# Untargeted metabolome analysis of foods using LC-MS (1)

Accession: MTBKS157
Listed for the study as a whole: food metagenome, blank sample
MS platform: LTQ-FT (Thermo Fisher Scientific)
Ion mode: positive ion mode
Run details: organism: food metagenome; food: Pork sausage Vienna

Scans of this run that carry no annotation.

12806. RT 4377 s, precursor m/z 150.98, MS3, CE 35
#MZ	Height
106.517	1.00

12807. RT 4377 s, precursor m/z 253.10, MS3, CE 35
#MZ	Height
150.975	0.79
193.035	0.08
197.068	0.16
238.243	0.68
253.100	1.00

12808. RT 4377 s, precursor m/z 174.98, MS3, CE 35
#MZ	Height
144.913	1.00
162.913	0.01

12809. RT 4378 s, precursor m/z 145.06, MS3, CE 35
#MZ	Height
116.888	1.00

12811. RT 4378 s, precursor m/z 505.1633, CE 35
#MZ	Height
253.057	1.00
276.895	0.01
330.338	0.02
342.146	0.01
355.063	0.01
416.250	0.01
431.239	0.01
454.481	0.02
458.885	0.01
473.422	0.01
486.071	0.03
487.253	0.04

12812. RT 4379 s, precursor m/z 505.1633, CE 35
#MZ	Height
253.236	1.00
254.213	0.52
270.697	0.03
300.008	0.05
338.147	0.03
352.196	0.03
393.138	0.12
417.217	0.03
444.929	0.05
455.893	0.04
487.548	0.11
488.512	0.03
496.797	0.04
497.518	0.04

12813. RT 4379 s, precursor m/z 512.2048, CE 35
#MZ	Height
175.069	0.06
199.192	0.03
253.194	0.09
260.205	1.00
327.182	0.02
381.053	0.02
399.145	0.02
407.302	0.03
426.467	0.02
438.726	0.02
465.307	0.02
493.100	0.03
494.117	0.09
495.164	0.02

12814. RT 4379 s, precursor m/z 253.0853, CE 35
#MZ	Height
130.032	0.13
150.887	0.94
151.981	1.00
153.087	0.33
168.096	0.18
180.068	0.07
184.118	0.06
186.102	0.05
198.169	0.11
212.058	0.13
227.236	0.13
237.035	0.08
239.152	0.52
240.153	0.08

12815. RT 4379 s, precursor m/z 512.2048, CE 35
#MZ	Height
211.154	0.18
260.200	1.00
261.279	0.73
328.171	0.07
390.130	0.10
400.227	0.50
422.232	0.09
429.416	0.15
453.881	0.21
455.419	0.11
456.399	0.16
494.568	0.27
495.375	0.37
498.496	0.18

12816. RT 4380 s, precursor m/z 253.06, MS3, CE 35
#MZ	Height
122.864	0.97
151.211	0.44
238.317	1.00

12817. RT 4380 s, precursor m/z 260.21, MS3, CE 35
#MZ	Height
85.912	0.01
100.450	0.01
145.037	0.02
175.009	1.00
188.930	0.02

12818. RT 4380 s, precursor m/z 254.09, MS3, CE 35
#MZ	Height
117.984	0.06
129.134	0.18
150.993	0.77
151.852	1.00
168.058	0.10
168.785	0.24
239.000	0.71

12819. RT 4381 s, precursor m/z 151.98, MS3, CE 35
#MZ	Height
105.737	0.56
108.281	0.13
124.101	1.00

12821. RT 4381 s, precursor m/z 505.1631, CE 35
#MZ	Height
253.133	1.00
272.998	0.01
495.985	0.01

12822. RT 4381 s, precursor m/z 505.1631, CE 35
#MZ	Height
253.057	0.95
254.090	1.00
282.153	0.18
325.149	0.19
374.250	0.17
430.813	0.12
446.050	0.32
472.263	0.11
473.107	0.09
474.369	0.33
487.697	0.35
488.468	0.77
489.670	0.11
491.372	0.28

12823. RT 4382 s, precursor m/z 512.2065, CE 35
#MZ	Height
175.059	0.04
253.170	0.09
260.191	1.00
322.286	0.01
332.141	0.02
338.320	0.02
359.889	0.01
399.147	0.01
453.425	0.02
466.325	0.01
493.392	0.03
494.409	0.07
495.293	0.02

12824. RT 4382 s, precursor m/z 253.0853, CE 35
#MZ	Height
104.010	0.04
129.929	0.06
151.013	0.62
152.092	1.00
152.954	0.20
179.185	0.04
184.121	0.07
184.859	0.04
198.184	0.12
226.126	0.17
227.141	0.05
238.087	0.04
239.122	0.35
240.126	0.10

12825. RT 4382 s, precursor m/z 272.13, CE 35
#MZ	Height
135.019	0.05
173.051	0.02
201.014	1.00
203.030	0.02

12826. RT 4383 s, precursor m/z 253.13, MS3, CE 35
#MZ	Height
150.959	1.00
182.989	0.25
216.877	0.15
238.248	0.17
239.683	0.05

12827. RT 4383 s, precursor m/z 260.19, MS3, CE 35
#MZ	Height
144.836	0.09
159.120	0.01
175.045	1.00
189.232	0.01

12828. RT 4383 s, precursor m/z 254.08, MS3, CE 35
#MZ	Height
80.003	0.21
108.109	0.06
115.913	0.13
130.217	0.17
150.960	0.93
151.966	0.97
168.161	0.10
174.921	0.23
178.049	0.30
225.959	0.22
236.227	0.12
239.153	1.00

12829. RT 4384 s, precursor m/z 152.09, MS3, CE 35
#MZ	Height
102.657	1.00

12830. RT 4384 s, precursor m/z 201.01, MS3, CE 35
#MZ	Height
114.947	0.13
117.033	0.02
142.903	0.38
145.217	0.02
159.019	0.13
171.017	1.00
173.026	0.54

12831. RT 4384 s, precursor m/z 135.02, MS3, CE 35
#MZ	Height
84.735	1.00

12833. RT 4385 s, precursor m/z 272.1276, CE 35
#MZ	Height
135.023	0.05
173.092	0.02
201.003	1.00
203.087	0.04

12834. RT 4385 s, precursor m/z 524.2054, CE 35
#MZ	Height
184.032	0.02
272.249	0.04
398.441	1.00
408.910	0.02
411.098	0.01
412.061	0.01
418.349	0.03
506.464	0.09

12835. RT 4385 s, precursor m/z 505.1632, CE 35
#MZ	Height
204.972	0.30
253.145	0.80
254.173	0.60
309.219	0.44
353.194	0.71
421.472	0.38
447.164	0.85
448.459	0.31
475.368	0.50
477.121	0.54
488.182	0.36
489.011	1.00
489.925	0.46
490.697	0.95

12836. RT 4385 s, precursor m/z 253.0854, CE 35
#MZ	Height
103.929	0.04
129.042	0.06
130.105	0.05
150.949	0.97
151.962	1.00
152.943	0.38
167.142	0.05
179.137	0.05
183.076	0.11
186.131	0.11
198.084	0.10
227.050	0.09
239.131	0.29
240.129	0.10

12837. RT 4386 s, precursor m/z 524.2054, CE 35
#MZ	Height
154.154	0.02
184.036	0.11
272.199	0.05
273.169	0.07
399.310	1.00
407.896	0.09
409.385	0.02
411.771	0.11
412.752	0.02
418.748	0.05
449.062	0.02
489.523	0.04
506.466	0.95
507.460	0.26

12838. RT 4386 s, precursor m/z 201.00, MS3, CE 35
#MZ	Height
115.008	0.12
117.017	0.01
142.925	0.69
145.133	0.02
159.015	0.14
171.082	1.00
173.066	0.51

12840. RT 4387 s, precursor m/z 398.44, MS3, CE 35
#MZ	Height
253.239	0.01
272.213	1.00
280.929	0.33
289.641	0.04
292.719	0.04

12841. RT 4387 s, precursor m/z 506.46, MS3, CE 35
#MZ	Height
163.124	0.07
165.702	0.16
258.040	0.01
267.263	0.04
348.140	0.02
447.332	1.00
476.044	0.09
479.249	0.05

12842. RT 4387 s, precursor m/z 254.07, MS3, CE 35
#MZ	Height
150.929	1.00
197.973	0.32
225.273	0.37
239.130	0.69

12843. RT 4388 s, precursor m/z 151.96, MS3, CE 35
#MZ	Height
107.972	0.88
134.034	1.00

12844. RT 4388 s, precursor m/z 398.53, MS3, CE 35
#MZ	Height
253.144	0.02
272.456	1.00
273.583	0.01
280.832	0.21
281.464	0.15
289.856	0.03
290.644	0.01
293.000	0.02

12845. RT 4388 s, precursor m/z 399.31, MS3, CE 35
#MZ	Height
252.978	0.02
255.131	0.02
272.467	1.00
273.381	0.18
280.975	0.17
281.727	0.08
289.734	0.08
293.008	0.02
293.637	0.02
318.169	0.01

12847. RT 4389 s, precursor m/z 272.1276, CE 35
#MZ	Height
135.026	0.05
173.076	0.02
200.969	1.00
203.083	0.02

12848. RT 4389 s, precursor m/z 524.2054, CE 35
#MZ	Height
184.077	0.01
272.114	0.07
398.320	1.00
418.300	0.02
506.428	0.10

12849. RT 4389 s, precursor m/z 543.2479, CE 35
#MZ	Height
201.096	0.06
272.222	1.00
378.993	0.01
407.743	0.05
417.443	0.51
426.131	0.01
428.481	0.01
437.128	0.01
483.283	0.01
498.433	0.01
534.582	0.01

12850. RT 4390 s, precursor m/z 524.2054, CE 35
#MZ	Height
184.066	0.19
272.157	0.08
273.176	0.20
407.052	0.05
408.891	0.20
410.199	0.06
413.273	0.04
414.086	0.04
419.031	0.15
464.246	0.04
492.600	0.08
506.429	1.00
507.349	0.41
516.545	0.07

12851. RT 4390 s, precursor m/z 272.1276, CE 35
#MZ	Height
135.020	0.03
136.051	0.04
173.075	0.02
174.069	0.02
201.024	0.52
202.008	1.00
204.018	0.03

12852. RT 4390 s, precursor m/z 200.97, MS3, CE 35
#MZ	Height
114.983	0.19
117.049	0.02
135.174	0.02
143.016	0.57
159.023	0.16
171.054	1.00
173.059	0.48

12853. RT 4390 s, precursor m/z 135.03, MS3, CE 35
#MZ	Height
79.112	1.00

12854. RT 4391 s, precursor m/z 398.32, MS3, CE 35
#MZ	Height
253.195	0.03
272.203	1.00
280.948	0.20

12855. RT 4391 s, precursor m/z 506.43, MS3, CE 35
#MZ	Height
447.320	1.00

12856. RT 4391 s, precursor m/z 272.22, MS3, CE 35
#MZ	Height
135.041	0.04
172.997	0.03
201.033	1.00
202.994	0.04

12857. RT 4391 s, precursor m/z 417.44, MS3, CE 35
#MZ	Height
213.137	0.04
253.126	0.02
255.729	0.02
281.738	0.09
284.129	0.07
285.122	0.02
290.196	0.05
291.292	1.00
298.227	0.24
299.294	0.02
300.030	0.07
311.860	0.06
315.681	0.02
322.152	0.04

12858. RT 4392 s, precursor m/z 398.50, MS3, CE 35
#MZ	Height
272.338	1.00
273.171	0.04
280.552	0.12
281.265	0.29
282.146	0.02
290.017	0.02

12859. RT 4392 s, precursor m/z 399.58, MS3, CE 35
#MZ	Height
223.854	0.03
253.021	0.21
254.262	0.17
259.801	0.11
272.464	0.32
273.258	1.00
280.883	0.24
281.650	0.90
282.437	0.02
291.162	0.23

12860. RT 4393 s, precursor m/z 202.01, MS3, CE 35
#MZ	Height
115.011	0.12
115.933	0.10
118.007	0.01
141.182	0.02
143.073	0.15
144.039	0.72
145.977	0.03
158.848	0.02
160.062	0.21
171.210	0.14
171.977	1.00
172.859	0.04
173.951	0.80

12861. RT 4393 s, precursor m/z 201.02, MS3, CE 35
#MZ	Height
114.832	0.31
127.068	0.02
143.020	0.63
144.959	0.01
159.002	0.06
171.111	1.00
173.065	0.40

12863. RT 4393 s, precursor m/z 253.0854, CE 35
#MZ	Height
77.046	0.04
122.939	0.09
129.018	0.09
151.000	1.00
152.013	0.06
157.075	0.05
166.032	0.07
170.006	0.04
185.055	0.04
197.249	0.05
210.028	0.03
225.136	0.06
226.055	0.08
238.043	0.22

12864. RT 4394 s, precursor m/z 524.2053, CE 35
#MZ	Height
184.019	0.03
201.170	0.01
253.193	0.02
272.220	0.43
398.338	1.00
406.855	0.01
407.739	0.03
410.102	0.03
449.942	0.01
453.666	0.03
506.403	0.18

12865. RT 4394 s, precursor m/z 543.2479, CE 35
#MZ	Height
201.056	0.06
272.200	1.00
416.419	0.06
417.207	0.13
417.831	0.05
423.088	0.01
428.437	0.01

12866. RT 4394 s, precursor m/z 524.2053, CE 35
#MZ	Height
184.101	0.15
200.916	0.04
253.317	0.04
272.228	0.11
273.197	0.16
375.767	0.03
408.182	0.07
408.912	0.04
410.892	0.03
412.374	0.04
418.282	0.08
419.197	0.08
506.529	1.00
507.428	0.35

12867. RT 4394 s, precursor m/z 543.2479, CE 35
#MZ	Height
201.149	0.03
272.150	0.19
273.119	0.13
407.999	0.05
408.656	0.02
417.401	1.00
418.459	0.13
427.186	0.03
428.061	0.02
430.103	0.01
430.951	0.01
437.244	0.03
525.511	0.01

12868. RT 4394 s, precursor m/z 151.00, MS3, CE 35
#MZ	Height
66.205	0.29
106.187	1.00
122.993	0.96

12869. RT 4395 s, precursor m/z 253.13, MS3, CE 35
#MZ	Height
135.032	1.00

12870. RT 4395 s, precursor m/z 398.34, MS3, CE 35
#MZ	Height
272.129	1.00
272.768	0.06
280.839	0.34
281.582	0.06
292.547	0.02

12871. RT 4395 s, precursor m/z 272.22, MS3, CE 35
#MZ	Height
135.132	0.05
166.478	0.02
175.095	0.03
201.051	1.00
202.931	0.01

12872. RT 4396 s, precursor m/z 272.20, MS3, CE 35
#MZ	Height
135.028	0.05
136.093	0.01
173.018	0.03
201.098	1.00
203.107	0.02

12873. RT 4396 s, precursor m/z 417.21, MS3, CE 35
#MZ	Height
202.238	0.03
212.988	0.02
216.949	0.03
253.187	0.08
281.727	0.13
284.276	0.09
290.264	0.09
291.158	1.00
298.158	0.17
299.992	0.12
312.231	0.04
315.304	0.03
316.088	0.03
322.266	0.02

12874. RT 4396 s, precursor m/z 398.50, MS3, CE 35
#MZ	Height
166.106	0.02
272.038	1.00
272.806	0.34
281.050	0.36
281.778	0.02
290.627	0.06
296.939	0.06

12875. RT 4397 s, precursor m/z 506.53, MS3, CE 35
#MZ	Height
163.068	0.03
164.983	0.04
165.946	0.02
177.333	0.04
312.230	0.02
408.397	0.06
426.321	0.09
447.404	1.00
448.515	0.08
463.218	0.06
484.624	0.09
488.590	0.07
489.473	0.07

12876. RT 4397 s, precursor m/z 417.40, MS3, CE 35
#MZ	Height
213.071	0.05
253.026	0.04
273.252	0.03
281.652	0.14
284.175	0.10
290.280	0.11
291.300	1.00
292.261	0.03
298.137	0.19
299.006	0.04
299.672	0.07
300.342	0.09
310.926	0.04
311.685	0.03

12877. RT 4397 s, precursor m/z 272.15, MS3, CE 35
#MZ	Height
134.875	0.05
173.041	0.02
201.143	1.00
203.268	0.03

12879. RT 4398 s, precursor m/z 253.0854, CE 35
#MZ	Height
122.967	0.04
129.063	0.02
150.989	1.00
151.959	0.06
168.955	0.01
171.109	0.03
174.843	0.01
182.039	0.01
194.179	0.02
225.206	0.05
238.152	0.40
251.128	0.02

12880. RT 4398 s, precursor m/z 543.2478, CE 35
#MZ	Height
201.064	0.07
272.142	1.00
417.187	0.10
417.844	0.02

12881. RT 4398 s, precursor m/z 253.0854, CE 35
#MZ	Height
128.975	0.14
150.970	1.00
152.047	0.23
185.124	0.09
197.238	0.08
225.161	0.15
226.161	0.04
238.116	0.20
239.035	0.08

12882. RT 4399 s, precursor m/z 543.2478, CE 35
#MZ	Height
200.965	0.04
272.240	0.57
273.093	0.11
407.824	0.05
409.185	0.06
417.203	1.00
417.884	0.65
426.055	0.05
427.155	0.02
428.491	0.02
432.228	0.03
433.033	0.03
437.445	0.03
438.093	0.05

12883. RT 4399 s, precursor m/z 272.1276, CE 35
#MZ	Height
134.945	0.05
136.035	0.03
172.981	0.02
174.075	0.02
200.999	0.69
201.991	1.00
203.059	0.01
203.984	0.03

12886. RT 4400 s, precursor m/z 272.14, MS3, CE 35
#MZ	Height
135.060	0.05
173.071	0.01
200.998	1.00
203.007	0.03

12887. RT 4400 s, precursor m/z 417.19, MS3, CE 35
#MZ	Height
213.150	0.06
253.225	0.06
255.105	0.05
281.778	0.21
284.104	0.07
290.333	0.45
291.116	1.00
291.749	0.30
298.121	0.25
299.542	0.14
300.957	0.14
312.276	0.05
322.163	0.05
328.210	0.05

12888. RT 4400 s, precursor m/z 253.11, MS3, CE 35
#MZ	Height
129.042	0.03
146.861	0.15
150.930	1.00
154.861	0.27
178.913	0.14
206.702	0.05
224.844	0.21

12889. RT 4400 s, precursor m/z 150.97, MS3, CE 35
#MZ	Height
82.818	1.00

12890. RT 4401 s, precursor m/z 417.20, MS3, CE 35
#MZ	Height
213.070	0.07
217.722	0.04
247.317	0.05
252.846	0.08
269.983	0.04
281.547	0.08
284.250	0.05
291.132	1.00
291.879	0.15
298.232	0.12
299.731	0.09
310.030	0.04
322.243	0.12
383.013	0.05

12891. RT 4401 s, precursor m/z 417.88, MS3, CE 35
#MZ	Height
253.183	0.12
270.086	0.15
272.127	0.06
281.956	0.11
284.160	0.50
290.390	0.23
291.419	1.00
292.151	0.19
292.781	0.10
297.610	0.06
298.294	0.24
299.913	0.26
322.156	0.30
350.166	0.17

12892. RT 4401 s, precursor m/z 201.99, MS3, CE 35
#MZ	Height
114.864	0.05
115.862	0.08
118.044	0.03
127.974	0.01
142.944	0.12
144.004	0.67
159.051	0.04
160.003	0.17
171.067	0.16
172.029	1.00
173.122	0.07
174.059	0.66

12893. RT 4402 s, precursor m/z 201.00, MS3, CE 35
#MZ	Height
114.926	0.11
117.024	0.02
142.992	0.68
158.935	0.09
171.006	1.00
173.067	0.68

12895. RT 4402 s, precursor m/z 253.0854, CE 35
#MZ	Height
103.087	0.09
118.099	0.05
128.890	0.04
129.980	0.01
150.988	1.00
151.959	0.06
166.968	0.01
196.941	0.04
198.022	0.01
225.121	0.08
225.966	0.03
235.052	0.02
238.054	0.19

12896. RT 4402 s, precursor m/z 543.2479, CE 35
#MZ	Height
201.005	0.07
202.128	0.01
272.161	1.00
273.258	0.06
407.867	0.06
409.460	0.01
417.362	0.79
418.215	0.05
418.835	0.03
426.722	0.03
428.375	0.02
429.186	0.01
525.380	0.04

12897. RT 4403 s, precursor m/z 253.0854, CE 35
#MZ	Height
128.969	0.02
147.824	0.01
150.975	0.14
151.942	0.04
166.993	0.01
178.983	0.01
183.099	0.01
197.021	0.01
225.080	0.02
226.174	0.02
238.107	0.03
239.093	0.01
253.087	1.00

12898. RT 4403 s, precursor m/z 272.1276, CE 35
#MZ	Height
134.964	0.06
136.051	0.04
173.161	0.02
174.106	0.02
201.005	0.87
202.002	1.00
203.075	0.04
204.051	0.02

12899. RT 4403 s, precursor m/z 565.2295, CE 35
#MZ	Height
294.084	1.00

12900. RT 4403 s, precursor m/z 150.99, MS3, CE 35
#MZ	Height
107.057	0.33
119.196	1.00

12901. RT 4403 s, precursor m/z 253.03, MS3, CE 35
#MZ	Height
131.480	1.00

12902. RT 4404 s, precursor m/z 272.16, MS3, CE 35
#MZ	Height
98.125	0.03
134.928	0.09
173.088	0.01
201.012	1.00
203.141	0.03
254.047	0.02
255.195	0.03

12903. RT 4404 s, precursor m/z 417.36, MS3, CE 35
#MZ	Height
198.986	0.03
212.816	0.04
242.853	0.03
254.336	0.03
270.422	0.04
281.739	0.11
284.138	0.09
291.286	1.00
298.038	0.25
299.255	0.03
300.339	0.28
301.848	0.03
322.331	0.06
357.097	0.05

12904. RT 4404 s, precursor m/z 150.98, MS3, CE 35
#MZ	Height
101.338	0.74
106.981	1.00

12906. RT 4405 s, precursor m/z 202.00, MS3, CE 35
#MZ	Height
115.087	0.06
115.912	0.06
142.925	0.16
143.956	0.74
159.334	0.04
160.095	0.07
171.910	1.00
172.848	0.04
174.103	0.50

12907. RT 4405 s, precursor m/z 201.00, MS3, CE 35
#MZ	Height
115.002	0.10
142.922	0.52
158.887	0.03
170.942	1.00
173.019	0.55
184.083	0.02
